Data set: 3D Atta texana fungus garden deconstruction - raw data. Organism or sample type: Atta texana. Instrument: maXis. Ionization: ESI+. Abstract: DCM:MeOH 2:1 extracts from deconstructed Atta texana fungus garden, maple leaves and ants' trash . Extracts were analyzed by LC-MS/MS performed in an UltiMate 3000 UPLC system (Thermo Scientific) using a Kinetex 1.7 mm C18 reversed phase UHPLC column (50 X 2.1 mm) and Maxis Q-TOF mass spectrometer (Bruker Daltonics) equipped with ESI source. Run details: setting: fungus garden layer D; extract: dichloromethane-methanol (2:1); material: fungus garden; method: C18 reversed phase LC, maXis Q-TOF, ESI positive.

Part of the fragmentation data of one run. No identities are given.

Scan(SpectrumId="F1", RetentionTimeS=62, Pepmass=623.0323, peak_mz=[287.949,289.944,291.939,331.953,351.960,353.955,373.966,393.971,413.975,415.972,455.986,457.982,475.992,477.988,540.005,541.007,558.017,623.031], rel_int=[5,6,5,9,10,5,6,23,14,15,23,7,22,42,100,11,38,100])

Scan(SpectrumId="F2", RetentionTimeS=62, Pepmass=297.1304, peak_mz=[105.074,120.084,134.099,147.081,151.068,152.071,161.059,164.095,179.086,189.090,190.085,191.068,221.075,250.075,256.005,277.118,295.117,297.131], rel_int=[7,6,5,5,4,5,5,5,5,4,8,5,7,5,5,8,6,100])

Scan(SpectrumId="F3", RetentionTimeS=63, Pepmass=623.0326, peak_mz=[289.945,331.954,333.950,351.959,353.959,393.971,411.983,413.977,415.971,455.988,457.982,475.994,477.989,540.006,541.008,558.017,559.020,623.031], rel_int=[6,11,4,9,4,20,4,13,13,17,6,22,35,95,13,31,4,100])

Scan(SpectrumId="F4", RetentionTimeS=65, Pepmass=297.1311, peak_mz=[120.080,123.082,136.077,153.066,161.098,163.112,165.090,171.116,175.075,186.073,206.084,207.057,209.054,231.116,278.197,279.117,295.119,297.131], rel_int=[12,5,10,6,4,6,7,5,7,5,5,7,6,5,5,7,11,100])

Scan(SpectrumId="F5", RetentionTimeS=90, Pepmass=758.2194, peak_mz=[167.055,225.045,239.096,240.096,281.053,285.004,299.062,300.062,301.062,344.977,355.067,357.078,359.028,360.023,415.036,416.032,429.091,503.104], rel_int=[71,45,45,18,14,10,100,20,24,10,37,11,88,20,32,12,22,26])

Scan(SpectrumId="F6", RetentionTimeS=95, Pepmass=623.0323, peak_mz=[289.943,331.953,351.960,353.956,393.970,395.968,413.978,415.973,455.988,457.985,475.995,477.990,478.988,540.007,541.010,558.017,559.020,623.033], rel_int=[7,12,10,5,23,5,17,14,21,7,24,37,5,100,13,35,5,89])

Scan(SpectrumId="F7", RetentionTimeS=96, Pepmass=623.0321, peak_mz=[287.948,289.943,290.929,331.954,351.959,373.965,393.970,413.977,415.973,455.988,457.984,475.994,477.988,540.005,541.009,558.016,559.017,623.031], rel_int=[4,6,4,11,9,5,23,12,16,18,5,23,35,100,11,31,4,90])

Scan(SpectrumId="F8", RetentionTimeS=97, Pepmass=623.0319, peak_mz=[289.943,291.941,331.953,351.959,353.956,393.970,395.965,413.977,415.973,455.987,457.984,475.993,477.989,478.989,540.006,541.010,558.016,623.032], rel_int=[7,5,12,10,5,24,5,15,14,19,7,22,39,5,100,13,31,86])

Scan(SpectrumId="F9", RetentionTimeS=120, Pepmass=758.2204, peak_mz=[167.055,169.054,223.066,225.039,239.096,240.095,281.050,299.062,300.063,301.054,344.970,355.069,359.030,360.025,361.025,415.033,416.032,429.095], rel_int=[67,11,15,33,33,11,12,100,44,15,13,35,91,41,11,54,14,15])

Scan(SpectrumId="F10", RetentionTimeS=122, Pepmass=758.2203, peak_mz=[167.055,169.052,225.047,239.095,281.055,299.062,300.061,301.061,341.025,344.984,355.072,356.068,359.026,360.028,361.024,415.032,429.091,430.089], rel_int=[48,14,28,67,15,99,28,30,18,30,37,13,100,20,14,32,21,12])

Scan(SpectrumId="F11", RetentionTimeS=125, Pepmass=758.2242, peak_mz=[167.056,225.041,227.022,239.094,281.048,285.011,299.062,300.061,301.062,344.973,355.066,359.029,360.026,361.025,415.041,417.033,429.091,503.103], rel_int=[36,21,10,53,12,17,100,16,15,21,22,60,13,12,25,12,36,17])

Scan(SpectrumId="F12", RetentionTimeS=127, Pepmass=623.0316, peak_mz=[289.943,291.937,331.954,351.961,373.965,393.970,413.977,415.972,455.988,457.984,475.994,477.989,478.989,540.006,541.010,558.017,559.020,623.033], rel_int=[7,4,11,8,5,25,16,15,22,7,24,41,5,100,12,34,4,92])

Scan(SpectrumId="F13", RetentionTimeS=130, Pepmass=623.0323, peak_mz=[289.943,291.938,331.953,351.960,353.954,393.970,395.964,413.977,415.971,455.987,457.984,475.993,477.989,540.006,541.008,558.017,559.021,623.032], rel_int=[5,5,11,10,6,24,5,15,12,18,7,23,42,100,12,36,5,94])

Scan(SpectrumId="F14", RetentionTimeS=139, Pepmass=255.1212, peak_mz=[101.060,105.071,109.068,119.086,123.076,137.064,138.092,145.101,149.060,149.097,151.112,157.099,165.092,179.069,209.122,221.084,221.111,255.121], rel_int=[15,19,19,14,13,14,13,14,13,18,16,15,18,15,17,13,14,100])

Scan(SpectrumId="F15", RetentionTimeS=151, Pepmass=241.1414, peak_mz=[105.070,107.085,109.068,117.071,131.084,133.101,135.079,137.100,149.097,165.090,169.076,175.078,178.090,179.068,195.105,197.119,223.099,241.139], rel_int=[14,20,21,11,19,22,16,13,13,11,13,11,11,11,16,13,16,100])

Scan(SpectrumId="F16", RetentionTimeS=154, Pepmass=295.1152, peak_mz=[123.079,133.101,142.076,143.086,148.079,150.063,169.051,184.073,190.053,193.125,204.132,207.099,233.022,276.160,276.194,279.119,293.100,295.114], rel_int=[14,10,10,11,9,10,10,11,10,10,12,11,11,14,10,19,22,100])

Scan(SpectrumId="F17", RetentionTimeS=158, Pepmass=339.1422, peak_mz=[131.087,136.076,151.040,167.066,183.098,201.094,205.094,207.059,217.084,227.105,259.137,279.117,320.179,321.129,323.147,337.123,337.164,339.141], rel_int=[18,15,20,15,13,22,18,19,20,14,20,14,27,23,18,14,18,100])

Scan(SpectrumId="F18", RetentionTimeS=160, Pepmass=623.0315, peak_mz=[289.942,291.941,329.957,331.954,351.958,353.955,393.970,413.977,415.972,455.986,457.982,475.994,477.989,478.985,540.005,541.008,558.016,623.032], rel_int=[6,4,4,12,8,4,22,15,15,19,7,21,38,5,100,11,33,97])

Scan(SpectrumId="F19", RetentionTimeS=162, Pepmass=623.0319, peak_mz=[289.944,290.928,331.954,351.960,353.955,373.964,393.970,413.975,415.970,455.988,457.983,475.994,477.989,478.989,540.006,541.008,558.016,623.031], rel_int=[6,4,11,9,5,4,21,12,13,19,6,22,37,4,100,11,32,96])

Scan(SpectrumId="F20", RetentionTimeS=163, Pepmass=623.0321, peak_mz=[269.938,287.949,289.943,331.955,351.959,353.956,393.972,413.976,415.973,455.989,457.984,475.993,477.990,540.005,541.009,558.015,559.016,623.032], rel_int=[6,6,8,12,9,5,21,13,15,20,6,25,40,100,13,36,5,89])

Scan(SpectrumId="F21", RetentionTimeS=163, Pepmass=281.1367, peak_mz=[108.046,109.066,120.080,143.087,145.065,147.080,159.117,161.098,165.091,173.098,181.056,213.112,218.111,221.123,263.128,265.141,279.117,281.136], rel_int=[7,8,21,10,14,8,10,13,11,8,8,12,7,8,9,8,9,100])

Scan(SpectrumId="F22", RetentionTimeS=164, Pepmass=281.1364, peak_mz=[95.049,107.084,109.066,120.080,135.079,143.086,145.102,159.120,161.096,175.109,185.098,187.110,201.132,221.131,247.137,262.143,265.143,281.134], rel_int=[8,8,7,11,13,9,11,14,10,8,8,9,10,8,7,18,13,100])

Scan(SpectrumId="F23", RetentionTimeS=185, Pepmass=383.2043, peak_mz=[119.082,145.100,147.079,153.053,181.083,187.116,195.113,201.123,203.105,225.110,249.148,347.185,363.175,364.171,365.189,366.197,381.187,383.203], rel_int=[5,6,12,6,6,5,6,7,7,10,5,7,9,8,35,6,92,100])

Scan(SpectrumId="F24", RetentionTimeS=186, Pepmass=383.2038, peak_mz=[99.046,123.083,133.099,135.081,173.095,175.108,177.092,179.106,183.117,191.107,193.087,205.121,225.110,247.134,363.178,365.193,381.188,383.203], rel_int=[6,6,7,8,6,9,6,7,5,7,7,5,7,6,10,20,100,66])

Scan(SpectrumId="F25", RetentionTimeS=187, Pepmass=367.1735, peak_mz=[133.103,145.102,147.082,149.095,153.091,165.091,175.108,185.096,207.092,209.122,217.120,243.099,305.169,323.147,323.179,351.176,365.156,367.171], rel_int=[10,8,6,9,6,6,10,6,6,8,6,8,15,6,10,9,54,100])

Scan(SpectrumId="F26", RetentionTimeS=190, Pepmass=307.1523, peak_mz=[109.067,123.083,131.084,137.060,145.102,147.116,149.094,151.077,162.094,173.095,175.110,187.071,187.109,189.124,207.136,211.141,291.147,307.149], rel_int=[14,11,14,12,14,12,16,12,11,10,12,15,18,12,12,18,10,100])

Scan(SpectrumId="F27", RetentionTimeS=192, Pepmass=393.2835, peak_mz=[95.087,107.085,109.101,120.080,121.102,133.101,135.115,145.102,149.133,151.036,161.131,175.148,184.127,187.145,203.177,303.231,377.155,391.172], rel_int=[51,89,58,88,100,70,71,62,88,46,42,46,41,42,51,82,42,54])

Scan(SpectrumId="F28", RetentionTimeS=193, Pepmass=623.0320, peak_mz=[289.943,290.928,291.939,331.953,351.960,353.954,393.970,413.976,415.972,455.987,457.983,475.991,477.988,478.990,540.006,541.007,558.016,623.032], rel_int=[7,5,5,12,10,5,24,17,14,21,7,25,40,5,100,12,35,96])

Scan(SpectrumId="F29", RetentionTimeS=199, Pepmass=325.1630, peak_mz=[119.085,133.100,135.081,145.101,163.075,163.111,167.104,171.120,173.090,177.093,187.107,201.131,221.114,281.169,307.152,323.143,323.184,325.161], rel_int=[19,12,24,13,14,14,11,11,11,12,13,11,11,11,17,24,17,100])

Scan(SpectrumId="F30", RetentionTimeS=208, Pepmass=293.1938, peak_mz=[109.102,156.138,193.077,193.122,194.084,202.127,207.090,211.128,212.097,230.107,231.113,239.105,248.116,249.119,253.121,257.118,258.122,275.127], rel_int=[4,6,4,4,8,4,6,4,20,94,5,4,100,13,4,36,4,12])

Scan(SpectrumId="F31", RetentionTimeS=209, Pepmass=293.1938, peak_mz=[156.138,193.121,194.083,202.127,207.090,211.132,212.097,230.107,231.109,239.108,248.117,249.123,252.107,253.122,257.117,258.120,271.132,275.126], rel_int=[6,4,8,3,5,2,16,87,11,5,100,8,2,3,33,5,6,6])

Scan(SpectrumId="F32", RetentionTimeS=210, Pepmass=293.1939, peak_mz=[147.115,156.138,175.067,194.082,207.091,212.096,230.106,231.107,232.109,239.107,248.117,249.121,249.184,253.122,257.118,266.127,271.130,275.129], rel_int=[3,14,3,8,8,17,77,6,3,7,100,10,3,6,30,3,4,7])

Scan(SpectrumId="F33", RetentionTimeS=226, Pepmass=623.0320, peak_mz=[287.946,289.942,331.953,351.960,353.956,373.964,393.970,413.976,415.971,455.986,457.983,475.992,477.988,478.989,540.006,541.008,558.017,623.032], rel_int=[5,8,12,10,5,4,25,16,14,22,7,25,42,4,100,12,36,94])

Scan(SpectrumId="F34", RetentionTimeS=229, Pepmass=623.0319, peak_mz=[269.936,289.944,331.954,333.949,351.961,353.955,393.971,413.977,415.972,455.987,457.984,475.993,477.990,478.990,540.005,541.008,558.017,623.030], rel_int=[5,6,11,5,8,5,24,16,14,20,7,24,37,4,100,12,31,86])

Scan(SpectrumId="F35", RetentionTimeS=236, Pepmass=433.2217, peak_mz=[105.070,109.103,119.085,121.098,131.085,133.104,135.117,145.100,159.116,197.135,213.128,215.140,227.140,243.140,333.184,351.190,431.210,433.218], rel_int=[38,38,31,29,27,48,31,33,38,40,29,62,29,51,47,55,28,100])

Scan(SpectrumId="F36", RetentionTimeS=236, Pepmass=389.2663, peak_mz=[95.086,107.089,119.085,121.103,135.084,139.075,145.101,147.115,149.021,159.119,163.109,187.148,193.124,197.122,201.091,205.130,211.149,387.174], rel_int=[57,83,49,53,73,67,50,47,53,61,56,48,50,45,45,100,63,60])

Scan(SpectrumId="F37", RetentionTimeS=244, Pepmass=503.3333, peak_mz=[95.087,109.101,133.100,137.133,145.100,147.117,161.098,163.113,187.110,187.148,201.130,203.138,231.143,331.157,467.269,485.315,501.319,503.340], rel_int=[66,51,47,46,52,66,65,49,48,79,54,47,62,52,45,54,100,64])

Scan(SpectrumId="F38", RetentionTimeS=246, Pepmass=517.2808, peak_mz=[119.085,133.100,147.114,159.117,171.116,177.092,185.132,199.119,201.124,205.121,215.142,225.125,231.139,255.136,257.121,497.290,515.304,517.276], rel_int=[39,27,27,33,27,32,35,27,27,28,30,30,30,38,26,30,33,100])

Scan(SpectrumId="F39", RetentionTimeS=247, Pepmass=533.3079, peak_mz=[145.102,147.081,161.095,161.133,175.110,187.147,199.110,213.123,217.086,219.101,219.134,299.165,479.288,497.279,513.279,531.257,531.316,533.304], rel_int=[54,27,33,27,56,29,25,28,25,26,25,27,27,25,28,50,28,100])

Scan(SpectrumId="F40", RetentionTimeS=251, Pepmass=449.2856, peak_mz=[105.068,111.081,133.099,135.117,145.101,147.117,149.131,157.103,159.116,175.111,187.114,187.148,191.107,209.132,231.138,369.241,447.202,447.236], rel_int=[44,61,56,61,97,60,42,59,73,43,49,53,53,43,44,51,83,100])

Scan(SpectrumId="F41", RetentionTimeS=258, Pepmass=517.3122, peak_mz=[95.049,107.086,119.085,123.117,135.079,145.101,147.078,159.118,187.114,199.103,201.127,217.122,219.136,229.124,283.167,515.261,515.304,517.310], rel_int=[24,27,24,23,31,33,23,35,31,23,27,43,28,33,25,32,34,100])

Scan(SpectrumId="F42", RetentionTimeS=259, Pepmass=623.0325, peak_mz=[289.943,331.953,351.961,353.956,373.962,393.971,395.967,413.975,415.971,455.986,457.985,475.994,477.988,540.005,541.008,558.016,559.021,623.030], rel_int=[7,12,10,5,5,21,5,13,15,19,7,22,40,100,11,32,4,90])

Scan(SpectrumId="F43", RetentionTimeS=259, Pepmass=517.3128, peak_mz=[125.097,139.076,147.116,149.097,159.117,161.094,163.074,163.111,165.091,187.110,187.149,190.051,191.142,201.129,213.127,501.287,515.260,515.312], rel_int=[69,91,91,72,72,68,69,64,90,84,73,69,74,90,71,83,100,82])

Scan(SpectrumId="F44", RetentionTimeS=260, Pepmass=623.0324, peak_mz=[269.936,287.947,289.943,331.954,351.959,373.964,393.970,413.977,415.973,455.987,457.984,475.993,477.989,478.987,540.005,541.010,558.015,623.031], rel_int=[4,5,7,12,9,4,23,14,15,21,6,23,41,4,100,10,33,85])

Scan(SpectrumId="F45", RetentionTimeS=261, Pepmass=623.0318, peak_mz=[289.942,291.937,331.954,351.959,393.971,395.966,413.977,415.973,455.986,457.983,475.993,477.989,478.990,540.005,541.007,558.016,559.017,623.031], rel_int=[9,5,14,8,25,5,17,15,20,6,25,37,6,100,14,34,5,92])

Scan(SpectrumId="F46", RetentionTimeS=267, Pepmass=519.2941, peak_mz=[121.103,133.098,147.116,165.092,175.110,185.131,187.148,189.126,199.107,201.129,209.109,219.133,241.158,283.169,461.255,501.279,517.270,519.289], rel_int=[20,17,21,20,19,17,21,16,18,22,17,18,17,20,17,37,37,100])

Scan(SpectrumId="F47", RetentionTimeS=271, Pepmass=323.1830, peak_mz=[109.101,119.084,121.103,123.080,123.114,131.977,137.095,137.133,145.100,146.061,149.095,165.092,201.164,205.129,213.069,229.096,321.201,323.183], rel_int=[7,15,8,7,7,6,5,10,6,7,10,6,7,6,6,8,6,100])

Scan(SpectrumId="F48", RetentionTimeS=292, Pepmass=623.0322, peak_mz=[287.948,289.943,290.929,331.953,351.960,353.957,393.971,395.967,413.976,415.971,455.987,457.985,475.994,477.989,540.006,541.010,558.017,623.032], rel_int=[7,8,5,13,9,5,22,5,15,15,21,7,24,40,100,12,36,94])

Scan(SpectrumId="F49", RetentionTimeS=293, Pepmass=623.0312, peak_mz=[289.942,290.928,329.959,331.953,333.949,351.961,393.970,413.976,415.973,455.987,457.983,475.992,477.990,478.990,540.005,541.009,558.016,623.032], rel_int=[5,4,5,12,4,9,23,16,16,20,6,22,35,5,100,11,34,83])

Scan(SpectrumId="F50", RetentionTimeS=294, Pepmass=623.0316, peak_mz=[289.943,290.927,331.952,333.950,351.960,353.954,393.970,413.976,415.972,455.986,457.982,475.995,477.990,540.005,541.008,558.016,559.020,623.031], rel_int=[5,5,11,5,10,6,23,15,14,19,6,23,42,100,12,34,5,92])

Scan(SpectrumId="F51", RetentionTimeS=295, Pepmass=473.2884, peak_mz=[95.088,109.101,133.100,135.117,145.100,157.098,160.119,171.115,173.095,175.148,187.150,189.164,209.128,211.110,377.242,415.246,455.324,473.281], rel_int=[90,62,81,85,91,67,58,74,62,76,68,100,58,58,74,64,59,91])

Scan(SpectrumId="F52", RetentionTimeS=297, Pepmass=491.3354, peak_mz=[95.084,119.085,121.101,123.119,133.099,135.080,137.132,145.100,147.080,161.096,161.135,173.132,175.149,187.149,201.123,243.141,488.296,491.333], rel_int=[28,26,33,23,21,32,31,21,21,31,40,31,38,25,20,22,20,100])

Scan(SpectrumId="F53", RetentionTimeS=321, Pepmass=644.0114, peak_mz=[107.087,175.144,205.119,234.120,245.156,297.076,331.157,443.195,565.238,566.246,584.269,593.237,612.231,623.263,624.245,625.266,626.265,644.014], rel_int=[30,18,31,16,17,17,19,17,77,23,24,57,22,17,18,100,30,21])

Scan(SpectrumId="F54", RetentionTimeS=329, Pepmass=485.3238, peak_mz=[109.100,121.101,133.101,145.102,147.116,159.118,171.119,175.147,185.131,187.146,189.128,189.164,191.145,203.104,205.157,213.129,233.161,485.329], rel_int=[17,24,25,27,23,23,15,25,18,21,16,18,17,29,19,15,18,100])

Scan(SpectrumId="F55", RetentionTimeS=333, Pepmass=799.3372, peak_mz=[237.164,238.169,297.184,298.184,318.298,335.222,357.206,439.207,499.231,559.252,619.273,620.274,679.298,680.303,739.313,740.318,741.324,799.334], rel_int=[21,6,31,7,13,5,14,5,7,9,11,6,25,8,44,25,6,100])

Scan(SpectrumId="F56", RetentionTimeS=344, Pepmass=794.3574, peak_mz=[143.086,209.129,238.156,292.205,293.206,352.226,353.231,434.227,494.252,554.271,555.274,614.294,674.311,675.316,734.334,735.338,736.341,794.354], rel_int=[2,2,1,19,5,8,3,2,4,4,2,7,14,6,39,15,4,100])

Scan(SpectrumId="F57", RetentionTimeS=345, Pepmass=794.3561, peak_mz=[183.110,195.116,209.131,292.205,293.211,352.227,353.228,434.224,494.254,554.268,614.297,615.294,674.314,675.320,734.335,735.336,736.342,794.355], rel_int=[3,4,6,32,6,12,5,4,6,3,7,8,16,7,51,19,3,100])

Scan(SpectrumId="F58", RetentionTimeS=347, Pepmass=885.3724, peak_mz=[185.096,207.112,235.143,249.151,324.201,332.319,383.221,413.232,503.263,542.314,585.273,705.302,765.334,766.324,825.351,826.356,827.359,885.369], rel_int=[6,8,7,10,8,13,13,7,6,7,7,9,25,10,45,20,9,100])

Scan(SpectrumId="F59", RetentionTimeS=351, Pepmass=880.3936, peak_mz=[188.141,318.225,319.225,378.243,379.245,379.281,438.270,439.267,580.290,640.311,700.330,701.332,760.354,761.351,820.369,821.376,822.376,880.393], rel_int=[1,10,4,9,4,2,3,2,2,4,5,3,9,5,29,11,3,100])

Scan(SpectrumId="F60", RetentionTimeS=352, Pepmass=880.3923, peak_mz=[169.100,318.219,319.226,378.239,379.249,460.246,520.267,580.285,640.308,700.326,701.333,760.357,761.354,762.355,820.372,821.374,822.380,880.392], rel_int=[3,11,4,8,4,2,2,2,4,5,3,11,5,2,34,15,3,100])
